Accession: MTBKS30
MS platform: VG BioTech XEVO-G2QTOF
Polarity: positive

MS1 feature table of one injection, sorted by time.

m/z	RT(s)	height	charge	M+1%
635.234	293	5.3e2	-	-
207.065	293	5.3e2	-	-
301.624	293	1.1e3	2	36
620.254	293	9.9e2	-	-
1285.927	293	5.6e2	-	-
1277.409	293	5.1e2	-	-
634.235	293	1.4e3	2	81
1286.904	293	8.1e2	-	-
1058.420	293	4.9e2	-	-
1187.556	294	1.0e3	-	-
662.265	294	6.7e2	1	43
1286.385	294	6.2e2	-	-
1284.892	294	6.0e2	-	-
1296.432	294	8.0e2	-	-
1186.579	294	4.7e2	-	-
1186.547	294	1.4e3	-	-
1106.418	294	1.2e3	1	51
662.240	294	1.1e3	-	-
780.263	294	6.4e2	-	-
577.294	294	4.9e2	-	-
611.176	294	9.4e2	-	-
1105.377	294	6.5e2	-	-
593.167	294	5.2e2	-	-
513.210	294	6.0e2	-	-
531.220	294	5.4e2	-	-
691.230	294	5.2e2	-	-
779.247	294	1.2e3	-	-
1275.378	294	1.1e3	-	-
631.197	294	7.6e2	1	37
655.165	294	7.1e2	-	-
629.193	295	1.3e3	-	-
377.294	295	4.7e2	-	-
493.195	295	5.1e2	-	-
531.230	295	4.6e2	-	-
502.265	295	1.3e3	1	35
602.233	295	7.0e2	-	-
662.229	295	5.6e2	-	-
449.110	295	7.1e2	-	-
655.156	295	4.9e2	-	-
545.196	295	8.9e2	-	-
339.249	295	7.0e2	-	-
662.253	295	6.1e2	-	-
323.257	295	9.5e2	1	31
305.248	295	7.7e2	-	-
630.191	295	1.5e3	-	-
403.176	295	1.1e3	1	21
549.126	295	1.1e3	-	-
581.171	295	8.4e2	1	26
1276.362	295	7.0e2	-	-
619.240	295	5.9e2	-	-
210.158	295	5.0e2	-	-
1272.353	296	8.0e2	-	-
655.179	296	4.8e2	-	-
618.236	296	1.2e3	-	-
573.143	296	8.9e2	-	-
483.200	296	8.4e2	-	-
149.132	296	4.9e2	-	-
339.253	296	1.2e3	-	-
125.059	296	8.5e2	-	-
475.171	296	7.2e2	-	-
403.164	296	5.8e2	-	-
644.200	296	6.0e2	-	-
493.188	296	1.3e3	-	-
137.096	296	1.3e3	-	-
359.283	296	8.6e2	-	-
309.241	296	4.6e2	-	-
530.210	296	5.8e2	-	-
1273.382	296	5.8e2	-	-
619.246	296	5.7e2	-	-
581.164	296	9.7e2	-	-
359.276	296	7.8e2	-	-
1155.356	296	5.8e2	-	-
305.247	296	5.5e2	-	-
357.266	296	4.9e2	-	-
1255.348	297	1.2e3	1	30
573.149	297	7.2e2	-	-
1172.377	297	1.2e3	-	-
1274.362	297	5.1e2	-	-
125.060	297	1.0e3	-	-
475.178	297	9.7e2	-	-
449.196	297	5.1e2	-	-
618.228	297	4.9e2	-	-
1173.347	297	4.6e2	-	-
321.243	297	1.3e3	-	-
1272.377	297	6.5e2	-	-
547.219	297	6.2e2	-	-
547.161	297	4.9e2	-	-
459.215	297	8.4e2	1	32
618.246	297	7.2e2	-	-
631.279	297	5.5e2	-	-
834.300	297	4.5e2	-	-
1154.364	297	1.4e3	1	41
483.198	298	5.0e2	-	-
459.225	298	9.8e2	-	-
1172.372	298	1.2e3	-	-
834.276	298	1.2e3	-	-
621.260	298	1.1e3	-	-
492.165	298	7.3e2	-	-
512.192	298	6.5e2	-	-
621.269	298	7.8e2	-	-
1154.333	298	7.4e2	-	-
613.190	298	6.6e2	1	38
193.158	298	6.1e2	-	-
835.281	298	5.8e2	-	-
630.194	298	5.4e2	1	46
339.251	298	5.3e2	-	-
547.210	298	1.2e3	-	-
530.210	298	7.3e2	-	-
497.217	298	5.8e2	-	-
177.054	298	5.5e2	-	-
417.157	298	4.7e2	-	-
493.349	298	4.7e2	-	-
249.185	298	4.7e2	-	-
1071.387	299	8.6e2	-	-
1071.403	299	7.4e2	-	-
568.218	299	5.9e2	-	-
1133.331	299	4.8e2	-	-
533.186	299	4.7e2	1	54
1153.326	299	9.7e2	-	-
678.256	299	5.7e2	-	-
463.179	299	5.4e2	-	-
648.174	299	1.3e3	-	-
1053.376	299	7.9e2	-	-
1154.375	299	4.8e2	-	-
1253.334	299	4.8e2	-	-
589.132	299	1.0e3	-	-
1252.300	299	8.0e2	1	80
1071.377	299	1.1e3	-	-
177.056	299	5.4e2	-	-
550.208	300	5.3e2	-	-
492.174	300	1.1e3	-	-
666.185	300	1.5e3	1	37
163.039	300	8.6e2	-	-
1072.384	300	7.1e2	-	-
581.197	300	6.2e2	-	-
439.175	300	6.0e2	-	-
1054.392	300	5.5e2	1	45
1053.361	300	5.6e2	-	-
648.195	300	1.4e3	-	-
1252.296	300	7.9e2	-	-
175.146	300	5.1e2	-	-
1071.395	301	8.1e2	-	-
1252.320	301	7.7e2	-	-
662.229	301	5.1e2	-	-
648.172	301	1.0e3	-	-
778.249	301	4.5e2	-	-
628.167	301	8.6e2	-	-
581.205	301	7.2e2	1	39
620.258	302	7.0e2	-	-
778.275	302	5.1e2	-	-
192.144	302	4.5e2	-	-
201.164	302	8.7e2	-	-
648.225	302	6.1e2	-	-
648.200	302	7.7e2	-	-
163.039	302	7.1e2	-	-
463.181	302	5.3e2	1	33
777.256	302	1.4e3	-	-
219.174	302	8.2e2	1	14
547.191	302	5.9e2	-	-
646.265	302	5.2e2	-	-
530.199	302	4.7e2	-	-
439.182	302	4.6e2	-	-
175.148	302	7.0e2	-	-
449.108	302	5.2e2	-	-
659.372	302	5.0e2	-	-
339.254	302	6.7e2	-	-
646.269	302	5.4e2	-	-
1053.384	302	5.0e2	-	-
663.251	302	4.9e2	-	-
547.202	303	1.3e3	-	-
453.264	303	7.0e2	1	27
357.264	303	6.2e2	-	-
339.247	303	5.1e2	-	-
551.233	303	4.9e2	-	-
453.257	303	8.0e2	-	-
435.250	303	7.3e2	-	-
307.263	303	6.8e2	-	-
662.241	303	1.1e3	-	-
321.239	303	5.8e2	-	-
610.138	303	5.1e2	-	-
479.210	303	4.9e2	-	-
471.273	303	4.9e2	-	-
492.185	303	9.4e2	-	-
1170.367	303	1.3e3	-	-
604.259	303	8.4e2	-	-
577.175	303	5.3e2	1	36
618.272	303	5.7e2	-	-
498.222	304	1.0e3	1	23
284.130	304	7.5e2	-	-
551.224	304	5.0e2	-	-
614.193	304	8.3e2	-	-
587.242	304	5.8e2	-	-
1169.332	304	8.1e2	-	-
649.193	304	4.6e2	-	-
249.146	304	7.0e2	-	-
1151.359	304	1.4e3	1	73
521.201	304	5.3e2	-	-
498.216	304	8.8e2	-	-
243.101	304	5.4e2	-	-
1134.345	305	1.3e3	-	-
